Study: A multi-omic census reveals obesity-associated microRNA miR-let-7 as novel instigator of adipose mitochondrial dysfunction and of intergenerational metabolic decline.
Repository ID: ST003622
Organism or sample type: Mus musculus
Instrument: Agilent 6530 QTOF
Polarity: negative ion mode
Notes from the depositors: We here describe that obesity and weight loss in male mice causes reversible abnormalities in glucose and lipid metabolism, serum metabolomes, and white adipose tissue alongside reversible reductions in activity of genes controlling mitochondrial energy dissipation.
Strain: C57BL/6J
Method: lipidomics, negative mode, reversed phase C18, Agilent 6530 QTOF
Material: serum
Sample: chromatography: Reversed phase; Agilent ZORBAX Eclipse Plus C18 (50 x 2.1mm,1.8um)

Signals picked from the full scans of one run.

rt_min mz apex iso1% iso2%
4.68 967.552 3.4e4 56 19
4.68 830.560 5.4e3 45 17
4.70 629.513 5.8e4 43 12
4.70 1050.557 4.1e3 - -
4.70 752.537 3.7e3 57 -
4.70 1065.523 3.7e3 54 -
4.70 1131.558 3.5e3 66 29
4.71 828.545 8.1e3 47 -
4.71 804.582 4.9e3 49 -
4.72 814.559 3.7e4 48 -
4.72 716.564 1.4e4 36 12
4.72 653.514 6.9e3 43 -
4.73 896.563 6.6e3 - -
4.73 711.516 5.8e3 42 17
4.73 750.529 5.6e3 52 -
4.74 714.552 5.8e4 44 -
4.74 915.598 8.0e3 70 27
4.75 796.554 3.5e3 - -
4.75 897.566 3.3e3 - -
4.77 479.374 4.8e4 31 6
4.78 899.566 8.2e3 53 -
4.78 559.471 4.7e3 - -
4.79 561.377 9.5e3 34 11
4.79 156.998 6.2e3 - -
4.79 101.006 3.6e3 - -
4.79 401.137 4.6e3 22 -
4.79 174.003 3.3e3 - -
4.80 171.028 4.2e4 8 -
4.80 158.976 2.5e4 17 -
4.80 299.007 2.3e4 - -
4.80 489.375 2.0e4 35 8
4.80 911.564 1.7e4 55 20
4.80 293.177 1.6e4 - -
4.80 265.148 1.2e4 17 -
4.80 341.111 9.7e3 - -
4.80 400.146 9.2e3 - -
4.80 305.216 9.1e3 25 12
4.80 277.185 8.8e3 20 -
4.80 340.126 5.5e3 - -
4.80 179.057 5.3e3 - -
4.80 488.378 5.2e3 - -
4.80 376.102 5.0e3 - -
4.80 319.231 5.0e3 - -
4.80 375.181 4.6e3 - -
4.80 337.230 4.0e3 - -
4.80 283.032 3.9e3 - -
4.80 101.001 3.5e3 - -
4.81 223.021 3.9e4 - -
4.81 305.024 3.2e4 11 3
4.81 194.989 2.6e4 - -
4.81 127.002 1.7e4 5 -
4.81 143.992 1.4e4 - -
4.81 381.009 1.3e4 13 -
4.81 100.934 1.3e4 - -
4.81 463.012 1.0e4 16 -
4.81 309.175 7.3e3 21 51
4.81 61.989 6.6e3 - -
4.81 469.029 6.3e3 17 -
4.81 422.132 6.0e3 45 -
4.81 116.973 6.0e3 - -
4.81 253.033 3.9e3 - -
4.81 325.184 3.5e3 25 -
4.81 482.151 3.5e3 - -
4.81 449.151 3.3e3 - -
4.82 773.533 2.1e4 47 17
4.82 387.026 1.7e4 14 -
4.82 291.200 9.1e3 22 -
4.82 89.025 7.4e3 - -
4.82 802.559 7.0e3 46 -
4.82 353.202 5.2e3 25 -
4.82 787.595 3.5e3 - -
4.82 155.003 3.4e3 - -
4.82 276.993 3.4e3 - -
4.82 501.375 3.4e3 50 73
4.83 445.200 2.4e4 26 -
4.83 375.179 5.0e3 - -
4.83 291.009 4.3e3 - -
4.83 557.456 3.8e3 49 -
4.83 294.180 3.5e3 - -
4.83 397.227 3.3e3 32 -
4.84 888.568 6.7e4 30 -
4.84 545.015 3.4e3 - -
4.85 507.367 4.9e3 34 -
4.85 181.072 4.4e3 - -
4.89 760.493 4.3e3 - -
4.89 920.563 3.7e3 58 -
4.89 838.559 1.8e4 52 -
4.89 425.363 3.9e3 34 -
4.90 872.563 6.9e3 53 -
4.91 736.498 5.5e3 46 -
4.93 790.560 4.2e4 49 14
4.94 840.575 6.2e4 51 15
4.94 922.578 8.0e3 60 21
4.95 698.557 3.6e4 48 13
4.95 758.578 3.5e4 51 15
4.95 863.564 1.2e4 - -
4.95 812.549 6.7e3 50 -
4.96 788.588 5.3e3 50 -
4.96 734.534 3.9e3 50 -
4.97 947.582 3.7e3 54 -
4.98 912.573 1.0e4 - -
4.98 911.565 5.5e3 - -
4.98 864.575 4.8e4 51 16
4.99 946.578 6.3e3 - -
5.02 828.575 4.6e3 52 19
5.02 239.096 4.2e3 - -
5.02 570.509 3.3e3 38 -
5.06 1454.872 5.2e3 85 43
5.07 980.580 7.6e3 51 18
5.08 409.311 3.8e3 36 -
5.09 974.565 4.3e3 51 -
5.09 155.002 3.3e3 - -
5.10 913.580 8.8e3 61 26
5.12 898.578 3.7e4 55 18
5.12 738.507 9.0e3 45 17
5.12 792.539 5.0e3 48 41
5.13 802.559 8.7e3 51 -
5.13 1574.136 1.7e4 92 50
5.13 742.539 1.7e4 42 14
5.14 816.577 1.0e6 51 14
5.14 816.796 8.1e4 - -
5.14 846.586 1.2e4 47 18
5.14 870.554 1.0e4 56 -
5.14 786.507 6.6e3 54 -
5.14 876.595 4.7e3 57 28
5.15 775.549 5.6e3 67 -
5.16 234.976 4.8e3 - -
5.18 864.576 3.1e5 53 -
5.18 1622.136 7.2e3 98 58
5.18 1598.135 7.0e3 97 56
5.19 790.548 5.9e3 - -
5.19 804.573 5.2e3 50 18
5.20 946.579 9.7e3 62 -
5.20 766.539 9.2e3 51 -
5.20 894.566 6.7e3 55 -
5.21 840.576 5.0e5 51 -
5.21 826.559 4.1e3 47 -
5.21 1646.134 4.0e3 89 59
5.22 337.235 3.3e3 - -
5.23 922.579 1.9e4 54 -
5.24 789.611 5.3e3 - -
5.25 339.327 5.8e3 27 -
5.31 842.590 1.5e5 47 -
5.31 714.508 4.8e4 44 12
5.31 365.343 1.1e4 26 -
5.31 790.549 3.6e3 - -
5.32 796.512 8.0e3 47 -
5.33 792.574 3.9e4 48 13
5.33 768.552 3.7e3 - -
5.34 972.593 3.5e3 69 -
5.35 890.591 3.3e4 55 19
5.35 874.575 4.7e3 - -
5.37 762.508 2.0e5 48 -
5.37 866.590 8.6e4 51 -
5.37 844.512 2.8e4 49 -
5.37 844.591 2.5e4 30 -
5.37 614.535 8.4e3 42 -
5.38 738.507 1.0e5 43 -
5.38 820.513 1.5e4 53 -
5.38 948.593 8.3e3 63 -
5.38 732.497 5.0e3 51 -
5.38 552.499 4.9e3 - -
5.38 554.514 4.9e3 36 -
5.39 657.544 4.1e3 47 15
5.41 655.422 4.7e3 47 15
5.41 565.447 4.1e3 - -
5.42 924.593 1.6e4 54 -
5.42 1006.596 4.1e3 57 -
5.42 582.509 3.4e3 51 -
5.44 387.026 6.2e3 13 -
5.45 156.999 5.2e3 - -
5.46 830.591 1.3e4 55 20
5.46 637.468 6.4e3 42 -
5.50 740.523 3.7e4 47 14
5.51 822.551 6.4e3 - -
5.51 878.601 4.8e3 50 23
5.52 804.577 4.9e3 - -
5.52 788.523 5.5e4 48 15
5.52 1578.167 7.3e3 98 54
5.52 794.551 4.2e3 48 47
5.53 818.592 4.9e5 48 13
5.53 900.594 3.3e4 54 17
5.53 744.554 8.7e3 48 -
5.53 848.593 6.2e3 52 -
5.53 870.531 5.8e3 55 -
5.53 854.590 5.1e3 57 -
5.54 764.523 1.1e5 45 12
5.54 846.527 1.2e4 48 -
5.54 872.564 5.5e3 49 -
5.54 824.580 4.7e3 55 -
5.56 976.581 3.9e3 53 -
5.59 982.597 7.2e3 57 26
5.60 850.596 3.7e3 61 -
5.61 826.595 9.9e3 - -
5.62 353.342 4.1e3 31 -
5.64 305.024 2.5e4 11 -
5.64 827.598 5.3e3 - -
5.66 387.026 1.1e4 - -
5.66 469.029 3.3e3 - -
5.69 698.513 1.1e4 49 -
5.69 463.012 4.9e3 19 -
5.71 828.517 2.1e4 50 -
5.71 716.523 1.1e4 44 13
5.72 746.513 1.2e5 47 -
5.73 156.999 5.3e3 - -
5.74 804.516 1.3e4 48 -
5.76 722.512 7.1e4 46 -
5.76 852.611 7.7e3 58 21
5.76 1008.612 7.2e3 56 -
5.76 700.527 4.5e3 41 15
5.76 626.537 3.4e3 50 24
5.76 596.525 5.2e4 40 10
5.76 1002.596 4.0e3 59 26
5.77 536.504 6.0e3 42 -
5.78 926.609 3.4e4 - -
5.78 830.547 9.5e3 - -
5.79 748.527 7.1e4 43 12
5.79 1630.197 6.3e3 98 56
5.80 874.617 4.5e3 63 -
5.81 844.608 5.0e5 50 14
5.81 927.613 1.8e4 33 -
5.81 770.570 8.6e3 47 -
5.81 898.589 5.9e3 50 -
5.81 848.607 3.5e3 - -
5.82 724.525 1.6e4 45 -
5.85 892.607 6.1e4 57 19
5.85 832.597 4.3e3 - -
5.85 1654.197 3.3e3 91 61
5.85 974.610 5.4e3 - -
5.85 234.976 3.3e3 - -
5.86 772.529 2.8e4 54 20
5.88 868.608 2.3e5 52 -
5.88 794.570 5.0e3 54 -
5.89 854.563 3.4e3 57 -
5.91 950.609 1.9e4 57 -
5.92 591.426 9.2e3 40 -
5.93 1032.612 4.9e3 57 -
5.93 547.436 3.9e3 40 25
5.95 804.610 5.1e3 52 -
5.98 824.543 1.1e4 49 -
5.98 489.394 3.7e3 47 -
5.99 742.539 5.8e4 45 12
6.00 895.625 6.1e3 49 17
6.01 820.604 1.5e4 50 15
6.02 598.540 1.1e4 42 11
6.03 367.358 2.3e4 28 -
6.03 449.361 4.1e3 - -
6.04 790.538 3.4e4 51 18
6.04 872.542 7.1e3 - -
6.04 563.434 4.1e3 46 -
6.05 766.539 1.1e5 47 12
6.05 930.551 4.5e3 56 -
6.06 848.544 2.0e4 54 18
6.06 563.441 3.7e3 51 -
6.07 953.629 5.2e3 - -
6.08 870.622 5.9e4 52 19
6.10 952.624 1.0e4 - -
6.10 473.400 4.4e4 34 7
6.10 700.528 5.6e3 48 -
6.10 1034.626 4.2e3 - -
6.14 561.452 4.3e3 48 -
6.14 858.623 1.0e4 54 19
6.16 843.658 1.1e4 - -
6.21 846.622 1.0e5 51 17
6.21 928.625 1.7e4 55 19
6.21 1010.628 6.1e3 59 26
6.21 156.998 5.2e3 - -
6.24 882.622 3.6e3 65 -
6.24 969.608 3.7e3 65 30
6.25 869.671 1.9e4 - -
6.25 870.655 1.4e4 39 -
6.25 915.599 8.2e3 66 22
6.25 951.675 3.4e3 - -
6.29 754.619 1.7e4 48 16
6.29 814.640 1.4e4 58 -
6.29 854.626 5.0e3 61 -
6.31 487.379 9.3e3 37 14
6.31 381.373 8.0e3 30 -
6.31 831.655 3.6e3 - -
6.34 561.452 5.5e3 - -
6.37 726.544 1.4e4 47 -
6.37 857.668 7.0e3 - -
6.38 744.554 6.8e3 47 19
6.38 871.662 3.7e3 - -
6.39 774.544 8.6e4 48 -
6.39 856.549 1.4e4 54 -
6.39 938.556 3.9e3 61 -
6.39 858.664 3.8e3 - -
6.40 780.635 2.5e4 56 17
6.40 894.627 9.6e3 55 -
6.41 840.656 2.1e4 54 -
6.42 922.658 5.4e3 62 21
6.43 750.544 7.0e4 44 -
6.43 832.548 1.2e4 50 -
6.43 728.558 1.6e4 42 13
6.44 816.645 1.5e4 52 -
6.44 914.553 3.5e3 - -
6.46 776.559 7.4e4 49 -
6.46 858.566 1.3e4 52 -
6.46 940.580 4.1e3 60 23
6.47 624.556 6.5e3 51 27
6.48 834.561 7.9e3 52 18
6.49 752.558 3.9e4 48 14
6.49 265.149 3.6e3 - -
6.50 872.639 1.6e4 54 17
6.51 621.473 6.4e3 49 11
6.53 878.648 3.3e3 63 58
6.54 842.671 3.3e4 54 19
6.54 924.673 3.7e3 58 -
6.55 896.642 8.8e3 - -
6.58 897.645 5.0e3 60 -
6.60 778.571 1.3e4 - -
6.61 845.675 4.7e4 54 18
6.61 605.478 2.8e4 42 10
6.61 920.642 5.2e3 59 -
6.62 927.678 9.4e3 61 20
6.62 1009.679 3.9e3 58 26
6.63 806.650 1.6e4 51 16
6.63 779.578 5.9e3 - -
6.63 948.675 3.3e3 60 29
6.63 866.672 1.1e4 62 23
6.67 800.661 2.1e4 53 17
6.67 768.635 1.2e4 54 17
6.67 882.641 3.8e3 63 -
6.67 828.662 9.3e3 60 -
6.68 871.690 7.2e4 55 18
6.68 1035.696 5.7e3 65 27
6.69 953.693 1.3e4 67 21
6.69 848.651 4.0e3 65 39
6.70 1117.699 3.4e3 66 -
6.72 794.649 7.4e3 56 19
6.73 798.647 7.5e3 50 -
6.73 854.671 5.8e3 57 -
6.74 826.676 2.0e4 56 -
6.77 728.560 5.1e3 48 -
6.80 830.669 8.8e3 54 21
6.80 824.660 5.4e3 53 -
6.80 670.598 3.9e3 50 -
6.81 395.389 8.0e3 - -
6.82 730.575 9.6e3 46 15
6.82 874.660 5.4e3 - -
6.94 579.393 5.2e3 49 25
6.96 874.679 4.6e3 39 -
6.97 859.689 1.0e4 54 17
6.97 873.687 8.2e3 - -
6.97 864.653 5.3e3 56 -
6.97 828.656 5.2e3 58 -
6.98 782.651 1.1e5 51 14
6.98 842.672 8.6e4 56 -
6.98 818.627 3.3e4 50 45
6.98 896.644 3.1e4 52 -
6.98 924.674 2.6e4 53 21
6.98 942.641 6.8e3 62 29
6.98 902.694 5.7e3 60 -
7.01 814.676 5.7e3 57 24
7.01 845.653 2.1e4 - -
7.05 950.690 1.5e4 59 21
7.05 846.649 1.4e4 42 -
7.05 898.693 8.3e3 55 27
7.05 968.648 5.7e3 63 -
7.06 808.667 6.9e4 54 17
7.06 868.687 5.1e4 55 18
7.06 844.661 2.6e4 - -
7.06 890.668 3.3e3 56 25
7.06 922.659 2.0e4 57 -
7.06 928.705 5.2e3 60 28
7.06 854.671 3.6e3 74 -
7.07 802.575 1.3e4 57 -
7.09 860.579 3.6e3 56 -
7.11 778.575 1.5e4 53 -
7.11 756.590 6.5e3 56 20
7.12 680.617 5.9e3 45 -
7.15 804.590 1.9e4 53 -
7.15 886.595 4.2e3 61 -
7.16 654.600 4.2e3 - -
7.16 862.593 5.2e3 53 -
7.17 780.590 2.1e4 49 -
7.18 628.543 3.9e3 - -
7.19 652.588 1.2e4 47 -
7.21 1175.775 1.3e4 80 36
7.26 806.602 4.9e3 51 -
7.30 654.569 6.2e3 - -
7.30 678.603 2.2e4 49 -
7.30 873.705 2.1e4 56 18
7.30 955.708 5.4e3 74 -
7.30 732.580 4.4e3 50 17
7.30 618.582 3.5e3 44 -
7.31 859.673 3.6e3 69 -
7.32 796.666 1.9e4 53 17
7.32 856.688 1.4e4 55 20
7.32 938.691 4.8e3 55 27
7.33 832.642 5.9e3 50 53
7.33 910.662 5.6e3 58 24
7.34 828.692 9.5e3 61 19
7.39 826.677 4.0e3 - -
7.41 224.026 3.5e3 - -
7.47 674.585 8.5e3 44 43
7.47 694.634 4.0e3 - -
7.47 681.587 3.9e3 - -
7.48 698.629 2.2e4 47 -
